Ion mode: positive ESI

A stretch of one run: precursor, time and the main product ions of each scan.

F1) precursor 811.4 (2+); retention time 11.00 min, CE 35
Peak m/z,int %
308.2,3
421.2,2
456.1,1
538.3,2
555.2,2
626.3,1
627.4,1
666.2,16
667.1,4
671.1,2
679.9,19
680.5,42
714.5,1
722.7,14
723.5,3
728.0,5
736.7,100
737.6,22
787.8,4
788.6,17
793.2,5
794.0,8
801.9,6
802.6,1
994.4,3
995.4,2
1065.4,5
1066.4,6
1067.4,1
1137.5,1
1164.6,12
1165.6,17
1166.6,5
1221.6,4
1222.7,5
1223.4,2

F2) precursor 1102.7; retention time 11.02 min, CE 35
Peak m/z,int %
339.2,11
357.2,3
372.3,4
391.3,2
485.3,22
486.3,16
487.3,8
504.2,5
536.3,9
598.3,3
599.4,3
607.3,9
608.3,9
632.4,4
637.3,3
647.2,26
648.2,21
665.3,100
666.2,80
713.5,3
745.5,3
746.4,3
834.4,3
835.5,2
874.5,3
891.5,7
892.5,11
893.4,6
970.7,5
971.6,7
989.6,5
1043.2,8
1044.3,26
1074.6,3
1083.5,19
1084.7,37

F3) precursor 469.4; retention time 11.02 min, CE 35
Peak m/z,int %
165.1,7
217.1,4
228.4,2
235.2,3
257.7,2
312.2,2
321.1,4
322.0,13
335.0,4
340.0,25
358.0,2
359.1,30
365.1,2
366.0,6
370.8,1
375.3,6
378.7,6
407.4,8
409.8,15
421.5,15
423.1,16
425.2,6
427.7,1
433.3,13
441.8,3
451.0,100
452.3,1
453.0,2

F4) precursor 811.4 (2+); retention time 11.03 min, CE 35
Peak m/z,int %
308.1,1
439.1,2
456.2,2
498.2,1
538.4,1
539.4,1
556.4,1
626.2,2
666.3,12
666.9,3
671.9,1
680.1,45
680.9,14
714.5,1
722.8,15
723.5,3
728.0,7
729.1,1
736.8,100
737.5,33
788.2,18
788.9,5
793.7,11
794.5,2
801.8,4
994.5,3
995.6,4
1065.5,4
1066.6,7
1067.6,2
1164.6,10
1165.5,18
1166.6,4
1221.7,4
1222.7,6
1223.6,3

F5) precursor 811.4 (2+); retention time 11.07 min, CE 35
Peak m/z,int %
308.2,3
439.2,1
456.2,2
555.4,2
666.2,15
667.2,2
671.9,1
679.8,28
680.5,40
681.6,4
722.8,20
723.6,5
728.0,8
736.3,47
737.0,100
737.9,4
780.1,2
787.9,10
788.5,16
789.6,2
793.4,14
801.6,5
802.6,2
994.5,4
995.6,3
1065.4,6
1066.5,6
1067.6,1
1164.5,17
1165.5,14
1166.5,6
1221.5,7
1222.6,7
1223.6,3
1358.7,1
1359.7,1

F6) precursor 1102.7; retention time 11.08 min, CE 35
Peak m/z,int %
339.1,10
340.2,3
357.3,2
372.2,3
392.3,3
485.3,19
486.3,24
487.4,7
504.3,3
514.2,4
515.2,4
537.4,2
599.5,4
607.3,7
608.2,8
619.2,3
633.5,4
647.3,19
648.2,32
665.3,74
666.3,100
713.4,2
746.5,9
834.3,3
860.2,3
874.3,2
891.5,7
892.4,12
893.3,10
971.4,12
989.6,10
1043.8,5
1044.5,24
1073.6,2
1083.9,13
1084.7,51

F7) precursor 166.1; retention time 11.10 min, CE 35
Peak m/z,int %
116.2,1
120.2,5
123.2,5
124.2,18
125.1,1
135.0,1
138.2,1
148.1,12
149.1,100

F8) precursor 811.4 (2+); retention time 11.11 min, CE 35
Peak m/z,int %
308.1,2
456.2,2
555.2,2
626.3,1
657.7,2
666.2,12
667.0,2
671.5,2
680.3,48
681.0,10
681.9,1
688.9,2
722.8,13
723.5,4
727.8,4
728.6,3
736.8,100
737.5,27
764.3,2
788.2,15
789.0,10
793.6,13
794.5,3
801.8,3
802.5,2
994.5,2
995.5,3
1065.5,5
1066.5,7
1067.4,2
1164.6,9
1165.6,17
1166.6,4
1221.6,4
1222.6,7
1223.7,2

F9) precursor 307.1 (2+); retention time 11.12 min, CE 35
Peak m/z,int %
130.1,98
131.1,3
162.1,2
177.1,1
179.1,1
219.6,1
231.1,2
235.1,2
242.8,27
244.1,2
245.0,2
260.6,3
261.3,2
269.6,28
270.2,2
275.7,45
288.2,1
289.3,3
298.5,95
299.2,11
355.0,100
356.2,11
364.2,1
381.1,7
409.2,14
410.1,2
466.1,2
484.1,64
485.1,7
538.1,17
539.2,2

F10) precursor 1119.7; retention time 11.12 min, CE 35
Peak m/z,int %
1038.0,100

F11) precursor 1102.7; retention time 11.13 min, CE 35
Peak m/z,int %
339.1,8
357.1,3
372.2,3
485.3,28
486.4,15
487.3,4
504.3,4
514.4,4
536.4,2
598.3,4
599.4,3
607.2,11
608.4,4
619.7,3
632.5,3
637.5,2
647.3,28
648.4,18
665.2,100
666.4,65
745.2,2
746.3,3
834.1,3
859.1,4
874.8,4
891.6,6
892.5,8
893.3,5
970.5,5
971.4,5
988.5,5
989.6,3
1043.4,8
1044.3,22
1083.5,15
1084.6,33

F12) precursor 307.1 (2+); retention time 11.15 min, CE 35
Peak m/z,int %
130.2,86
131.2,3
177.1,2
179.0,2
211.1,1
231.2,2
242.7,30
246.8,1
261.0,3
266.1,1
269.6,35
270.2,5
275.7,55
280.1,1
288.1,1
289.2,1
290.2,1
298.5,78
299.2,12
340.0,1
355.1,100
356.2,10
364.2,1
381.0,7
409.2,11
466.2,2
484.1,51
485.1,9
538.1,14
539.0,2

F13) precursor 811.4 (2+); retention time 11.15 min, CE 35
Peak m/z,int %
308.2,3
309.2,1
421.2,1
438.6,1
456.2,2
538.3,1
626.5,1
665.9,5
666.6,8
680.2,44
681.0,11
722.3,6
723.1,12
727.7,6
728.5,2
736.7,100
737.5,27
779.8,2
788.2,20
789.0,6
793.3,6
793.9,5
801.7,4
802.5,1
994.4,2
995.4,4
1037.5,1
1065.5,5
1066.5,6
1067.5,2
1164.5,12
1165.5,16
1166.5,5
1221.6,5
1222.6,6
1223.7,3

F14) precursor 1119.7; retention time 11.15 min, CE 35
Peak m/z,int %
1008.6,63
1029.8,100

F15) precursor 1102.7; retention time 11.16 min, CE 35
Peak m/z,int %
339.2,6
372.3,5
391.2,4
485.2,23
486.2,19
487.2,3
504.3,6
505.4,5
514.2,5
536.3,3
607.3,9
608.3,5
632.4,6
633.4,3
637.3,4
647.2,26
648.3,24
665.3,100
666.3,94
745.2,3
746.3,4
834.3,4
874.7,3
875.7,5
891.6,7
892.5,17
893.5,7
970.3,5
971.5,3
989.4,5
1043.4,10
1044.3,22
1073.6,3
1074.5,3
1083.6,13
1084.6,47

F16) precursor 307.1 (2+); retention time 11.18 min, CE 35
Peak m/z,int %
130.2,99
131.2,2
177.1,2
179.1,2
199.2,1
233.1,2
235.0,2
242.7,30
244.1,2
246.6,2
260.9,3
261.9,1
265.5,1
266.3,2
269.6,31
270.3,6
275.7,69
289.2,2
290.2,3
298.6,99
299.2,9
355.1,100
356.1,12
381.2,7
409.2,14
410.2,2
421.1,1
466.1,3
484.0,63
485.1,9
538.2,20

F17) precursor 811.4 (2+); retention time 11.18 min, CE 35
Peak m/z,int %
308.4,3
421.2,2
439.2,2
456.2,3
538.3,3
555.4,2
626.3,2
665.9,10
666.6,12
671.2,3
672.1,2
680.1,81
681.0,15
682.3,2
722.7,22
723.5,4
727.7,6
728.6,5
736.3,86
737.0,100
737.9,2
788.1,33
788.9,6
793.4,15
801.7,9
994.4,6
995.5,3
1065.4,12
1066.5,8
1164.5,28
1165.5,15
1166.5,5
1221.6,10
1222.6,7
1223.6,2
1358.7,3

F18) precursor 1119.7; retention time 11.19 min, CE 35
Peak m/z,int %
766.3,100
1091.8,90

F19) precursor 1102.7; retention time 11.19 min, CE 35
Peak m/z,int %
339.2,5
357.1,3
372.3,4
391.3,3
456.2,3
485.3,19
486.3,22
487.4,5
504.3,5
505.4,3
536.8,2
607.3,11
608.3,7
632.2,2
633.1,3
647.3,24
648.3,27
665.3,100
666.4,88
745.5,4
746.4,4
778.9,3
834.6,2
874.2,3
876.4,2
891.3,4
892.4,13
893.4,5
970.3,4
971.6,7
989.4,4
1043.4,10
1044.5,23
1074.5,3
1083.6,12
1084.6,42

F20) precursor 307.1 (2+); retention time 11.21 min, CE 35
Peak m/z,int %
130.1,99
131.2,2
191.1,1
211.1,1
231.1,3
233.5,1
235.1,2
242.7,30
244.1,1
260.6,3
261.2,2
266.1,2
269.6,31
270.2,3
275.7,49
289.1,2
298.6,90
299.2,16
355.0,100
356.2,7
381.1,7
382.2,1
391.3,1
409.1,12
410.2,2
466.1,2
484.1,68
485.1,8
538.1,11
539.1,3

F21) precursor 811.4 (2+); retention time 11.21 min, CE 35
Peak m/z,int %
308.3,3
439.4,2
538.3,2
555.3,2
626.3,2
657.7,2
666.0,14
667.0,6
671.8,2
679.8,33
680.5,44
681.4,4
722.6,17
723.4,3
727.7,5
728.5,3
736.3,66
737.0,100
738.0,5
780.5,2
788.2,28
789.1,5
793.2,10
794.0,6
795.2,2
801.8,8
994.4,5
995.5,3
1065.5,9
1066.5,7
1164.5,19
1165.6,18
1166.7,4
1221.5,8
1222.6,8
1223.5,2

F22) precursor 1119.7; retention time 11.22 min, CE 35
Peak m/z,int %
999.3,100

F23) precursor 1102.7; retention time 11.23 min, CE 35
Peak m/z,int %
339.3,7
357.1,2
372.2,3
391.2,4
485.3,20
486.4,18
487.3,7
504.3,7
514.3,4
536.3,3
598.4,4
599.4,3
607.3,9
608.4,8
620.3,2
633.2,3
647.3,28
648.3,23
665.3,100
666.3,74
745.5,2
746.4,5
834.6,5
835.5,3
860.4,4
891.3,7
892.4,16
893.4,8
970.5,4
971.6,6
988.7,3
989.5,7
1043.3,5
1044.4,16
1083.5,8
1084.5,41

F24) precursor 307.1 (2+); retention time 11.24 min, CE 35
Peak m/z,int %
130.1,96
131.1,3
176.9,2
179.1,1
209.0,1
212.1,1
231.1,1
242.7,43
244.1,1
246.7,2
260.6,3
261.3,4
266.0,3
269.8,41
275.7,57
279.0,1
288.3,2
290.2,2
298.6,100
299.2,11
355.2,90
356.2,9
381.0,9
409.1,16
410.2,2
466.3,5
484.1,57
485.2,10
538.1,17
539.2,3

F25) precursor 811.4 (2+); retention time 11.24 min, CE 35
Peak m/z,int %
308.3,2
421.3,1
456.2,2
538.1,2
555.2,1
609.2,1
666.2,9
666.9,2
671.6,2
680.4,65
681.5,4
688.8,1
722.9,15
723.9,2
728.1,9
736.5,27
737.1,100
780.5,1
785.3,1
788.6,27
789.5,2
793.6,7
794.3,5
802.2,4
994.5,2
995.5,3
1065.6,3
1066.5,9
1067.6,2
1164.7,9
1165.6,16
1166.5,6
1221.6,5
1222.7,7
1223.6,3
1225.5,1

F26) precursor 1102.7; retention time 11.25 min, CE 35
Peak m/z,int %
339.2,7
357.3,4
372.2,3
391.4,4
438.2,3
485.4,23
486.4,16
487.5,3
504.5,8
515.4,2
536.4,6
598.8,3
607.4,11
608.4,7
633.3,3
637.4,4
647.5,24
648.4,26
665.3,100
666.3,95
712.7,3
745.4,3
746.2,3
834.0,5
875.4,3
891.6,7
892.4,10
893.3,8
970.5,6
971.5,7
989.4,5
1043.2,6
1044.4,29
1074.5,7
1083.8,13
1084.6,40

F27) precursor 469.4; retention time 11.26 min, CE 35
Peak m/z,int %
216.7,33
219.2,8
255.9,11
263.1,15
275.0,8
293.3,11
311.8,7
315.0,52
337.0,21
339.9,32
349.0,11
353.3,30
365.0,34
371.2,17
394.0,11
395.4,21
408.6,16
409.2,36
410.0,32
422.9,28
425.3,19
426.1,20
428.1,19
441.1,15
448.2,18
451.1,100
451.8,14
460.2,54
469.0,16

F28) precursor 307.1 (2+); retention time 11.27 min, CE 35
Peak m/z,int %
130.2,98
131.1,4
177.1,2
179.1,3
211.1,2
231.1,2
233.4,2
242.8,34
244.1,2
245.3,1
247.0,2
256.0,1
260.9,3
266.1,2
269.6,27
270.2,4
271.3,1
275.7,49
289.2,1
298.6,75
299.3,12
355.0,100
356.1,10
381.0,8
409.2,11
410.2,2
466.2,3
484.1,64
485.2,6
520.1,2
538.2,14

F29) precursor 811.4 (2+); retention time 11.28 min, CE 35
Peak m/z,int %
308.1,2
421.3,1
439.2,2
555.2,1
666.1,12
666.9,4
679.8,16
680.5,43
681.5,3
682.4,1
722.7,12
723.4,3
728.1,5
736.7,100
737.5,30
738.5,2
787.9,2
788.5,18
793.5,9
794.4,4
801.9,4
802.6,3
994.4,4
995.6,3
1037.6,2
1065.5,6
1066.5,7
1067.6,3
1137.6,2
1164.5,10
1165.6,19
1166.6,5
1221.8,4
1222.7,7
1223.5,4
1359.8,2

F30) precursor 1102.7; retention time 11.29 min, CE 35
Peak m/z,int %
339.1,7
357.2,3
372.2,3
391.3,4
485.3,22
486.3,16
487.3,6
505.3,4
514.0,4
598.3,4
599.3,3
607.2,4
608.4,5
632.3,5
633.4,3
647.3,32
648.3,21
665.3,100
666.4,74
745.4,3
746.3,3
834.3,5
835.3,3
874.5,5
891.4,8
892.5,17
893.4,4
970.5,5
971.5,8
988.5,4
989.5,3
1043.3,11
1044.4,19
1074.3,5
1083.6,18
1084.6,35

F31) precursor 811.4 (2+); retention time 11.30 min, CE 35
Peak m/z,int %
308.2,3
439.1,2
456.3,1
538.4,1
555.3,2
626.2,2
666.2,9
667.0,3
671.3,3
680.1,49
681.0,12
722.3,3
723.0,15
727.6,3
728.3,2
736.7,100
737.4,29
787.8,7
788.5,15
789.4,2
793.2,9
793.9,5
795.3,1
801.7,4
802.6,2
994.4,4
995.5,4
1065.4,6
1066.4,5
1164.5,13
1165.6,14
1166.7,4
1221.6,5
1222.5,4
1223.7,1
1359.7,1

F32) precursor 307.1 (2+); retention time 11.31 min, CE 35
Peak m/z,int %
130.1,96
131.1,3
177.0,1
179.0,3
199.0,1
211.0,1
231.2,2
233.3,1
235.0,2
242.7,29
244.1,2
245.1,1
260.8,3
265.9,1
269.7,30
275.7,51
289.4,2
298.7,96
355.1,100
356.2,9
381.1,8
409.2,14
410.2,2
466.2,2
484.1,61
485.2,6
538.2,13
539.2,3

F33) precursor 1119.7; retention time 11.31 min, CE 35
Peak m/z,int %
897.3,64
1057.7,100

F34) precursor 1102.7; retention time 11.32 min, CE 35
Peak m/z,int %
339.2,8
357.5,3
372.3,3
392.3,4
485.3,20
486.2,22
487.3,8
504.1,3
505.3,4
515.3,3
598.4,5
599.4,3
607.2,13
608.3,6
632.2,3
647.3,28
648.3,22
665.3,100
666.4,77
745.3,8
746.4,3
778.3,3
834.3,5
874.8,5
891.6,7
892.6,13
893.5,4
970.4,5
971.5,9
988.3,5
989.5,5
1043.4,15
1044.5,22
1074.5,6
1083.7,15
1084.6,36

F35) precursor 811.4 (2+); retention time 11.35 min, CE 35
Peak m/z,int %
308.3,2
439.3,2
456.1,2
538.3,2
539.3,2
555.3,2
626.5,2
666.2,13
666.9,4
680.2,51
681.1,13
722.8,16
723.5,3
727.7,2
728.5,4
736.6,100
737.5,29
780.5,2
787.8,8
788.6,22
793.3,8
794.2,8
801.7,7
994.4,2
995.5,4
1065.5,5
1066.5,8
1067.6,2
1164.6,16
1165.5,17
1166.5,4
1221.6,7
1222.6,7
1223.6,2
1224.7,2
1359.5,1

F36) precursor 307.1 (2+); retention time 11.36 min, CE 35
Peak m/z,int %
130.0,95
131.0,4
179.1,2
209.1,1
231.0,3
238.0,1
242.7,31
243.9,2
245.2,2
246.7,2
260.6,2
265.2,1
266.1,2
269.6,37
275.6,63
280.1,1
289.2,4
290.3,2
298.6,100
355.1,99
356.2,8
381.1,9
409.1,14
466.2,2
484.0,60
485.1,10
538.2,14
539.2,3

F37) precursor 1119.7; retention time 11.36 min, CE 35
Peak m/z,int %
655.5,100
875.9,52
1091.5,53

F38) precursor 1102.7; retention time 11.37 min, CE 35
Peak m/z,int %
339.1,9
340.2,3
357.2,2
391.4,3
485.2,15
486.2,17
487.1,4
504.1,2
505.2,4
514.4,2
515.2,3
536.2,2
598.2,2
607.5,8
608.4,13
619.3,3
632.4,3
633.4,2
647.3,19
648.4,25
665.2,70
666.3,100
745.9,2
834.4,5
835.4,3
891.5,3
892.4,11
893.3,7
971.4,8
989.1,2
989.8,3
1043.8,5
1044.5,23
1074.6,4
1084.0,8
1084.7,33

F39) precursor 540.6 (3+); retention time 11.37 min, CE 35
Peak m/z,int %
199.2,5
200.3,4
278.4,2
318.0,4
341.2,2
392.2,3
441.3,4
443.2,6
464.8,3
479.2,4
491.5,19
497.9,12
506.3,8
511.5,2
522.1,3
523.0,6
523.9,3
582.7,7
583.4,9
680.2,5
736.4,100
737.1,46
1066.1,7

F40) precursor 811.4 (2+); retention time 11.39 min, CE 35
Peak m/z,int %
308.1,3
421.2,1
456.2,3
538.2,2
666.3,14
667.0,4
680.2,56
681.0,17
682.4,2
722.3,2
723.0,16
728.0,6
728.8,2
736.7,100
737.5,32
780.2,3
781.4,2
788.4,28
793.3,7
794.0,8
801.6,3
802.4,3
994.5,3
995.5,4
1065.4,5
1066.4,7
1067.4,2
1137.5,2
1148.6,2
1164.7,12
1165.6,18
1166.5,7
1221.5,4
1222.5,7
1223.6,2
1359.4,2
